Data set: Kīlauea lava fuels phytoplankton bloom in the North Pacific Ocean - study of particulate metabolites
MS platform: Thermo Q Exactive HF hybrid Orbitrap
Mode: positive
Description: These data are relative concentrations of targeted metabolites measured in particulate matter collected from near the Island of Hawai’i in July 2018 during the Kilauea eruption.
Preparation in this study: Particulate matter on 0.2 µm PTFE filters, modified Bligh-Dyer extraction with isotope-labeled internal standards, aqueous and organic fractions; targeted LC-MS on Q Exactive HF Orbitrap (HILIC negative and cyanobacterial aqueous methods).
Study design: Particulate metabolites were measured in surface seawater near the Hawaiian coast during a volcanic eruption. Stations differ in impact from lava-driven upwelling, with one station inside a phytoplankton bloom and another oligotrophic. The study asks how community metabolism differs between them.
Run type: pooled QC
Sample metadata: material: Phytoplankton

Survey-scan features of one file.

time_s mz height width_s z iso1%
61 99.0141 1.0e5 12 - -
61 196.0479 8.7e4 12 - -
61 175.0787 7.8e4 2 - -
61 174.1489 4.0e4 1 - -
61 246.0214 4.0e4 5 - -
61 169.0089 3.5e4 1 - -
61 282.8348 3.3e4 2 - -
61 100.1125 4.6e5 3 - -
61 195.1210 8.6e4 8 - -
61 216.0437 6.9e4 2 - -
61 172.9963 4.4e4 19 - -
61 111.5223 3.9e4 4 - -
61 143.0108 3.8e4 8 - -
61 176.9916 3.8e4 5 - -
62 269.1015 2.0e5 2 - -
62 160.1081 1.9e5 2 - -
62 290.0860 9.3e4 2 - -
62 272.0923 8.7e4 1 - -
62 141.0340 5.4e4 2 - -
62 276.9334 5.4e4 9 - -
62 227.1026 5.2e4 2 - -
62 125.9644 3.3e4 3 - -
62 137.1325 3.3e4 3 - -
62 269.0881 2.2e5 2 - -
62 291.0700 1.7e5 2 - -
62 117.9548 3.4e4 8 - -
62 256.8208 3.6e4 4 - -
62 293.9994 3.4e4 4 - -
63 222.1159 1.2e5 2 - -
63 96.9614 7.0e4 143 - -
63 180.0445 4.3e4 14 - -
63 153.0408 2.0e5 2 - -
63 158.1176 1.1e5 3 - -
63 151.0754 5.2e4 85 - -
63 200.9912 4.9e4 10 - -
63 238.0674 3.6e4 18 - -
63 301.1395 5.7e5 2 1 13
63 240.1806 3.5e5 2 - -
63 212.1492 1.4e5 2 - -
63 233.0785 5.2e4 2 - -
63 186.1853 3.6e4 4 - -
63 316.0528 3.6e4 3 - -
63 152.9471 3.6e4 3 - -
63 214.9001 3.4e4 3 - -
64 187.0941 1.1e5 2 - -
64 234.9471 9.9e4 46 - -
64 169.0679 3.7e4 3 - -
64 151.0965 3.1e4 3 - -
64 183.1380 3.1e4 5 - -
64 159.0278 3.1e5 2 - -
64 182.1037 1.9e5 2 - -
64 146.1539 1.7e5 2 - -
64 131.9299 1.5e5 88 - -
64 138.0429 1.1e5 2 - -
64 190.0335 7.7e4 2 - -
64 203.0764 5.1e4 3 - -
64 129.0660 4.2e4 2 - -
64 231.0840 2.8e5 3 - -
64 94.5466 2.7e5 7 - -
64 152.1282 1.9e5 3 - -
64 184.0466 1.5e5 2 - -
64 117.0913 8.6e4 3 - -
64 219.0540 8.4e4 3 - -
64 128.0546 7.3e4 3 - -
64 180.1594 6.1e4 2 - -
64 167.0701 4.2e4 8 - -
64 213.2835 3.6e4 3 - -
65 110.5220 1.9e5 4 - -
65 135.1017 1.7e5 3 - -
65 277.1259 1.1e5 3 - -
65 127.0504 1.1e5 2 - -
65 185.0421 9.7e4 6 - -
65 209.1019 5.7e4 2 - -
65 212.0230 5.3e4 3 - -
65 167.0679 3.5e4 10 - -
65 128.1071 3.6e4 4 - -
65 181.1274 3.9e5 2 - -
65 166.0724 7.5e4 2 - -
65 216.9397 3.4e4 3 - -
65 257.8887 3.3e4 2 - -
65 179.0679 3.2e4 5 - -
66 306.0810 7.7e4 3 - -
66 241.1046 7.6e4 10 - -
66 217.1546 5.2e4 3 - -
66 101.0714 4.7e4 15 - -
66 112.0509 4.7e4 1 - -
66 104.1074 3.1e4 3 - -
66 284.0991 4.5e5 2 1 10
66 219.1340 1.2e5 4 - -
66 186.0387 1.1e5 2 - -
66 289.0842 1.1e5 3 - -
66 141.9836 8.1e4 15 - -
66 294.1814 6.7e4 2 - -
66 343.1502 5.9e4 2 - -
66 192.8454 3.8e4 5 - -
66 110.5220 1.7e5 4 - -
66 263.1496 5.2e4 2 - -
66 293.9996 3.4e4 3 - -
66 268.8721 3.2e4 9 - -
66 97.0401 3.1e4 8 - -
67 99.0141 8.0e4 3 - -
67 152.9832 3.7e4 6 - -
67 319.8795 3.4e4 4 - -
67 128.1312 8.0e5 2 1 8
67 127.1249 1.4e5 2 - -
67 276.1079 6.9e4 3 - -
67 246.1449 5.3e4 3 - -
67 404.8194 4.0e4 11 - -
67 167.1431 3.2e4 13 - -
67 173.1303 1.5e5 2 - -
67 149.0598 8.0e4 10 - -
67 93.0704 5.8e4 44 - -
67 114.4977 3.6e4 8 - -
68 183.9885 6.9e4 4 - -
68 206.1388 2.2e5 2 - -
68 103.0547 2.2e5 2 - -
68 189.1235 1.2e5 4 - -
68 171.1015 6.8e4 23 - -
68 135.0805 5.2e4 26 - -
68 107.0495 5.1e4 12 - -
68 151.9786 3.9e4 27 - -
68 186.1854 3.2e4 2 - -
68 99.0141 9.0e4 6 - -
68 292.9420 3.6e4 128 - -
68 168.0099 3.1e4 3 - -
68 276.9335 3.0e4 3 - -
69 143.0703 8.5e4 77 - -
69 123.0807 8.2e4 48 - -
69 147.0805 6.5e4 16 - -
69 160.0228 7.2e4 10 - -
69 181.0260 6.5e4 2 - -
69 183.1380 3.1e4 6 - -
69 230.0595 2.6e5 2 - -
69 223.0940 2.2e5 12 - -
69 137.0962 8.8e4 23 - -
69 111.5222 4.9e4 16 - -
69 280.9932 3.8e4 34 - -
69 129.0524 3.6e4 67 - -
70 246.1701 9.4e4 12 - -
70 260.1606 8.9e4 6 - -
70 162.0775 7.1e4 2 - -
70 152.9472 3.4e4 3 - -
70 200.1282 3.1e4 4 - -
70 252.1092 6.4e5 3 1 12
70 165.0911 1.6e5 17 - -
70 163.0753 5.3e4 64 - -
70 136.0619 3.4e5 4 - -
70 183.1016 1.8e5 12 - -
70 119.0858 1.1e5 19 - -
70 131.5336 4.2e4 4 - -
70 167.0694 3.4e4 3 - -
71 110.5220 1.5e5 6 - -
71 151.9374 9.0e4 50 - -
71 200.1645 4.2e4 2 - -
71 98.0140 3.5e4 2 - -
71 203.1391 1.4e5 4 - -
71 168.0099 3.1e4 4 - -
72 313.1758 1.0e5 3 - -
72 105.0339 3.0e4 7 - -
72 119.0607 7.7e4 3 - -
72 233.1496 7.0e4 5 - -
72 182.0673 4.9e4 3 - -
72 181.0972 3.6e4 2 - -
72 107.9508 5.3e4 32 - -
72 223.0635 4.4e4 97 - -
72 140.5337 4.0e4 20 - -
73 129.0547 4.0e4 34 - -
73 180.1594 8.9e4 3 - -
73 117.0913 6.6e4 3 - -
73 152.1282 4.5e4 2 - -
73 166.9432 6.6e4 48 - -
73 156.1020 4.9e4 4 - -
73 197.1536 3.6e4 46 - -
73 98.0140 3.5e4 4 - -
74 137.0459 6.4e5 3 1 6
74 159.9692 5.1e5 149 - -
74 219.0474 4.1e5 175 - -
74 248.0507 7.6e4 152 - -
74 322.1875 6.1e4 3 - -
74 118.9676 4.3e4 87 - -
74 269.1132 3.8e4 2 - -
74 157.9739 3.5e4 14 - -
74 97.0081 5.9e4 17 - -
74 170.9577 5.4e4 240 - -
74 122.0603 2.0e5 6 - -
74 297.1923 6.0e4 3 - -
74 176.9275 3.4e4 3 - -
75 149.9404 2.6e5 111 - -
75 214.0639 5.5e4 26 - -
75 180.5744 4.8e4 6 - -
75 135.9454 4.4e4 17 - -
75 195.1017 4.0e4 86 - -
75 148.9770 6.7e5 161 - -
75 114.9718 2.4e5 160 - -
75 139.0754 1.3e5 55 - -
75 90.9482 1.2e5 93 - -
75 220.0507 5.8e4 141 - -
75 214.1152 4.7e4 25 - -
75 180.1020 4.0e4 10 - -
75 165.0458 3.8e4 8 - -
75 124.0871 9.1e4 11 - -
75 125.9612 5.4e4 40 - -
75 160.9870 3.2e4 5 - -
75 169.5637 3.0e4 4 - -
76 177.0546 1.6e5 180 - -
76 216.0960 1.3e5 24 - -
76 239.1028 3.7e4 3 - -
76 167.0700 3.6e4 2 - -
76 169.0088 3.0e4 8 - -
76 141.9587 4.8e5 154 - -
76 210.0584 4.0e5 277 - -
76 141.9836 8.4e4 11 - -
76 313.2235 6.0e4 3 - -
76 111.0607 5.3e4 2 - -
76 130.5573 3.6e4 2 - -
76 128.0546 3.1e4 1 - -
76 119.0494 6.6e4 4 - -
76 181.1223 4.7e4 47 - -
76 152.9472 3.0e4 13 - -
77 296.6057 9.2e4 3 - -
77 177.9481 3.8e4 21 - -
77 369.0505 3.1e4 5 - -
77 261.1445 2.4e5 5 1 12
77 200.9909 4.7e4 3 - -
77 167.0697 3.3e4 2 - -
77 162.0074 1.3e5 181 - -
77 301.1151 1.2e5 5 - -
77 135.0441 5.1e4 12 - -
78 94.5463 1.3e5 7 - -
78 211.0616 5.2e4 188 - -
78 262.9129 3.1e4 12 - -
78 143.1067 2.0e5 4 - -
78 271.2016 8.0e4 3 - -
78 180.5744 3.8e4 6 - -
78 319.8795 3.4e4 28 - -
78 256.1755 5.1e5 3 1 12
78 115.0950 3.3e4 9 - -
78 228.6626 3.2e4 3 - -
78 122.0369 3.1e4 11 - -
79 284.2068 4.5e5 2 1 12
79 114.9644 6.9e4 144 - -
79 176.9521 3.8e4 106 - -
79 388.2191 3.8e4 2 - -
79 253.1183 5.0e4 2 - -
79 157.0472 3.6e4 28 - -
79 277.1048 3.1e4 2 - -
79 116.9722 9.6e4 120 - -
79 253.1480 6.1e4 3 - -
79 159.9619 5.0e4 116 - -
79 222.6200 3.7e4 2 - -
79 137.1325 3.5e4 112 - -
79 97.0401 3.4e4 155 - -
80 194.1288 1.8e5 3 - -
80 213.1962 1.5e5 2 - -
80 129.9792 1.3e5 194 - -
80 201.1098 8.9e4 5 - -
80 152.0567 5.2e5 3 1 6
80 268.1041 1.4e5 3 - -
80 270.1550 5.2e4 3 - -
80 146.9613 1.4e5 164 - -
80 275.1101 1.3e5 3 - -
80 223.0967 9.8e4 35 - -
80 253.1282 6.0e4 3 - -
80 223.1077 5.0e4 2 - -
80 298.1862 4.7e4 2 - -
81 216.0943 1.2e5 50 - -
81 99.0141 1.0e5 17 - -
81 310.1398 4.1e4 3 - -
81 200.9911 5.3e4 5 - -
81 316.1967 4.9e4 4 - -
81 284.0990 3.7e4 1 - -
81 125.0711 4.5e4 18 - -
81 172.9959 4.2e4 12 - -
81 116.0168 3.5e4 2 - -
82 232.1544 8.8e4 5 - -
82 214.9001 4.1e4 12 - -
82 213.2835 3.9e4 5 - -
82 173.9576 3.7e4 31 - -
82 127.0504 1.1e5 2 - -
82 111.5221 5.6e4 2 - -
82 180.5746 4.8e4 6 - -
82 234.0674 3.1e4 3 - -
82 178.0862 1.6e5 2 - -
82 150.0852 1.2e5 3 - -
83 271.2016 1.1e5 2 - -
83 208.1332 8.6e4 4 - -
83 110.0548 3.1e4 8 - -
84 229.1548 5.6e4 5 - -
84 130.9665 3.3e5 168 - -
84 237.1233 3.2e4 2 - -
85 105.0703 4.4e4 33 - -
85 174.9567 1.0e5 130 - -
85 141.9835 9.1e4 6 - -
85 345.2020 3.6e4 5 - -
85 276.9131 3.4e4 9 - -
85 169.9976 6.6e4 279 - -
85 217.9538 4.5e4 62 - -
85 226.0386 3.1e4 2 - -
86 94.5460 1.7e5 13 - -
86 189.9591 1.6e5 171 - -
86 178.0723 7.1e4 2 - -
86 166.0862 4.8e4 2 - -
86 359.1813 4.6e4 4 - -
86 311.1238 4.0e4 3 - -
86 208.5750 3.2e4 7 - -
86 117.1025 6.3e4 3 - -
86 311.2077 3.6e4 2 - -
86 189.0596 3.1e4 8 - -
86 114.4976 3.2e4 6 - -
86 111.0556 3.2e4 10 - -
87 213.2836 3.6e4 6 - -
87 231.1703 4.0e4 3 - -
87 141.9835 1.0e5 2 - -
87 130.0653 3.5e4 7 - -
87 125.0447 3.1e4 11 - -
87 183.1379 3.0e4 7 - -
88 111.5221 5.8e4 3 - -
88 247.1666 2.9e5 9 1 15
88 186.9809 8.2e4 122 - -
88 148.5225 6.6e4 31 - -
88 246.0367 8.4e4 3 - -
88 226.1438 4.6e4 5 - -
89 230.0595 3.0e5 3 - -
89 157.0859 8.3e4 69 - -
89 143.0274 5.3e4 2 - -
89 103.0322 3.1e4 14 - -
89 111.9687 1.9e5 168 - -
89 141.9835 9.2e4 2 - -
89 111.5218 6.1e4 3 - -
89 241.1182 4.4e4 2 - -
89 142.0863 3.8e4 3 - -
90 403.1210 4.5e4 2 - -
90 137.0268 3.7e4 3 - -
90 124.0413 4.0e5 10 - -
91 183.9885 7.7e4 154 - -
91 185.1172 4.0e4 76 - -
91 171.1015 5.5e4 22 - -
91 135.9702 3.4e4 112 - -
91 170.0811 3.4e4 4 - -
91 180.5744 3.3e4 4 - -
91 181.1274 9.5e4 2 - -
91 253.1183 7.5e4 3 - -
91 248.1315 4.9e4 4 - -
92 231.1703 8.1e4 4 - -
92 138.0883 5.1e4 2 - -
92 169.1273 4.3e4 2 - -
92 127.0391 3.9e4 48 - -
92 141.9835 1.0e5 5 - -
92 214.9427 3.3e4 35 - -
93 114.9673 6.9e4 126 - -
93 222.6199 4.1e4 6 - -
93 214.0639 4.0e4 5 - -
93 180.9898 9.1e4 194 - -
93 172.9959 4.0e4 9 - -
93 167.0702 4.1e4 10 - -
94 196.0829 3.2e5 2 - -
94 223.1077 8.7e4 3 - -
94 149.1173 3.6e4 2 - -
94 260.9244 3.0e4 124 - -
94 171.0992 1.4e5 3 - -
94 111.5221 5.6e4 5 - -
94 128.9509 5.6e5 226 - -
94 280.1292 4.0e4 3 - -
94 149.9561 3.7e4 25 - -
95 180.5747 3.6e4 5 - -
95 99.0141 1.0e5 6 - -
96 115.9644 2.6e5 141 - -
97 109.0421 3.2e4 2 - -
97 141.9836 1.0e5 2 - -
97 99.0140 6.9e4 1 - -
97 163.0424 5.1e4 3 - -
97 112.5198 3.5e4 8 - -
97 231.1704 1.0e5 3 - -
98 184.9610 3.9e4 117 - -
98 283.1752 6.9e5 3 1 15
98 305.1572 3.7e5 3 1 12
98 194.0674 3.6e5 3 1 9
98 328.2331 2.6e5 3 1 14
98 159.9648 6.2e4 142 - -
98 108.5179 5.3e4 44 - -
98 180.5748 3.2e4 1 - -
98 176.9719 6.1e5 176 - -
99 124.0414 3.0e5 9 - -
99 214.9002 3.9e4 9 - -
99 213.2835 4.1e4 9 - -
100 111.5218 5.6e4 3 - -
100 172.9962 4.2e4 5 - -
100 360.2229 4.1e4 5 - -
100 110.0549 3.5e4 29 - -
100 125.0711 3.1e4 4 - -
100 99.0139 8.1e4 2 - -
100 294.1449 6.5e4 3 - -
100 141.9836 9.5e4 5 - -
100 237.1234 6.4e4 3 - -
100 165.0458 3.5e4 5 - -
101 314.1810 9.6e4 3 - -
101 167.0702 3.4e4 11 - -
101 297.1545 3.4e4 2 - -
101 342.2124 3.3e4 2 - -
101 267.1340 3.0e4 2 - -
